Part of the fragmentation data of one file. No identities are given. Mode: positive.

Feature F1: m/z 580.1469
{515.3241, 100} {531.3649, 83} {521.2915, 4} {433.2929, 4} {555.3150, 4} {456.4421, 4} {467.3100, 3} {446.3414, 3} {411.3579, 3} {531.2892, 3} {163.1123, 3} {515.5193, 3}

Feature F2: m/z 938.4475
{580.1455, 100} {929.5440, 54} {914.4105, 43} {520.0860, 40} {562.1345, 35} {927.5279, 33} {891.6369, 28} {754.5029, 19} {904.6556, 8} {910.4495, 8} {538.0956, 6} {920.4378, 4} {892.4377, 4} {498.1025, 3}

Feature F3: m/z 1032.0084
{1026.6230, 100} {229.1441, 70}

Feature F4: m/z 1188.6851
{589.2866, 100} {591.3006, 79} {603.3005, 9}

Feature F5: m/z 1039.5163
{1013.5997, 100} {650.1478, 10} {610.1546, 4} {1004.4797, 3} {884.5305, 3}

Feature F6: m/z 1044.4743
{1044.4738, 100} {1029.4811, 38} {650.1478, 34} {610.1546, 13} {1004.4797, 12} {884.5305, 11} {536.0799, 2}

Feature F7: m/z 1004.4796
{650.1478, 100} {610.1546, 38} {884.5305, 31} {536.0799, 5}

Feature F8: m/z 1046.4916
{1046.4905, 100} {594.1617, 18} {988.4863, 17} {395.3310, 11} {520.3618, 7} {952.4630, 6} {377.3198, 6} {970.4751, 5} {1032.4727, 4} {939.6855, 4} {576.1501, 4} {1041.5349, 3} {480.3690, 3} {718.5528, 2} {986.7303, 2} {881.6464, 1} {666.1799, 1} {541.3329, 1} {538.0953, 1} {668.1377, 1} {992.4806, 1}

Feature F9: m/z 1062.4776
{1046.4905, 100} {652.1655, 60} {995.7577, 53} {594.1617, 18} {988.4863, 17} {395.3310, 11} {1017.7348, 9} {520.3618, 7} {952.4630, 6} {377.3198, 6} {970.4751, 5} {1032.4727, 4} {1060.5037, 4} {939.6855, 4} {576.1501, 4} {1041.5349, 3} {718.5528, 2}

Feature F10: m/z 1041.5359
{594.1617, 100} {988.4863, 93} {395.3310, 61} {520.3618, 42} {952.4630, 35} {970.4751, 29} {939.6855, 22} {576.1501, 20} {1041.5349, 19} {881.6464, 8} {538.0953, 5} {668.1377, 3} {992.4806, 3} {598.1546, 2}

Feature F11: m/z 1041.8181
{594.1617, 100} {988.4863, 93} {395.3310, 61} {952.4630, 35} {970.4751, 29} {576.1501, 20} {881.6464, 8} {538.0953, 5} {668.1377, 3} {992.4806, 3} {598.1546, 2}

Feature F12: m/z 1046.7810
{594.1617, 100} {988.4863, 93} {395.3310, 61} {952.4630, 35} {970.4751, 29} {1032.4727, 25} {576.1501, 20} {1041.5349, 19} {881.6464, 8} {666.1799, 6} {538.0953, 5} {668.1377, 3} {1046.7787, 3} {992.4806, 3}

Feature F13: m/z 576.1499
{480.3749, 100} {541.3373, 30} {237.1557, 19} {479.2770, 8} {498.5821, 7} {162.1135, 7} {236.2845, 6} {498.4938, 3} {537.2861, 3} {477.2975, 2} {218.1397, 2}

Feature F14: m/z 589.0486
{519.0981, 100} {379.0500, 89} {422.9997, 64} {361.0393, 60} {589.0476, 30} {404.9912, 16}

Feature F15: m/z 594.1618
{480.3749, 100} {237.1557, 19} {479.2770, 8} {498.6778, 8} {498.5821, 7} {162.1135, 7} {236.2845, 6} {553.3626, 4} {573.3914, 3} {498.4938, 3} {537.2861, 3} {477.2975, 2} {218.1397, 2}

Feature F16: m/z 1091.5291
{557.2610, 100} {244.1541, 33} {1059.7020, 24} {564.4984, 6} {535.2762, 3}

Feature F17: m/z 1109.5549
{557.2610, 100} {564.4984, 6} {535.2762, 3} {1091.5326, 3}

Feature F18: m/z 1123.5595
{557.2610, 100} {244.1541, 33} {1059.7020, 24} {1073.5864, 19} {564.4984, 6} {535.2762, 3} {1123.5533, 3} {1091.5326, 3}

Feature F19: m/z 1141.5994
{557.2610, 100} {564.4984, 6} {535.2762, 3} {1091.5326, 3}

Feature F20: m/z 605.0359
{519.0981, 100} {379.0500, 89} {422.9997, 64} {361.0393, 60} {472.9905, 33} {589.0476, 30} {591.0516, 24} {404.9912, 16}

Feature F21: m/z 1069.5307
{971.5590, 100} {1013.6003, 5}

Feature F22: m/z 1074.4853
{1013.6003, 100} {971.8364, 34} {1074.4843, 31} {680.1593, 19} {972.4285, 17} {971.9730, 12} {575.3016, 2}

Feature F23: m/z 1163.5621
{498.3811, 100} {1073.7263, 21} {593.2739, 19}

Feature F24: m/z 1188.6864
{1188.6859, 100}

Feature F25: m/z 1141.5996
{566.5131, 100} {577.2866, 68} {1081.7317, 56} {589.2873, 38} {548.5027, 27} {1035.7124, 12} {537.2967, 4}

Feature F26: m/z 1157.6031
{566.5131, 100} {577.2866, 68} {589.2873, 38} {548.5027, 27} {535.2791, 6} {537.2967, 4} {1142.5870, 3}

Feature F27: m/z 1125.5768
{592.3053, 100}

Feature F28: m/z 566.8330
{548.5059, 100} {540.4325, 33} {294.2792, 19} {95.0860, 7} {263.2383, 5}

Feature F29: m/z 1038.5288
{666.1793, 100}

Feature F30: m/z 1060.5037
{1043.7159, 100} {666.1793, 27} {732.5658, 15} {708.5764, 2}
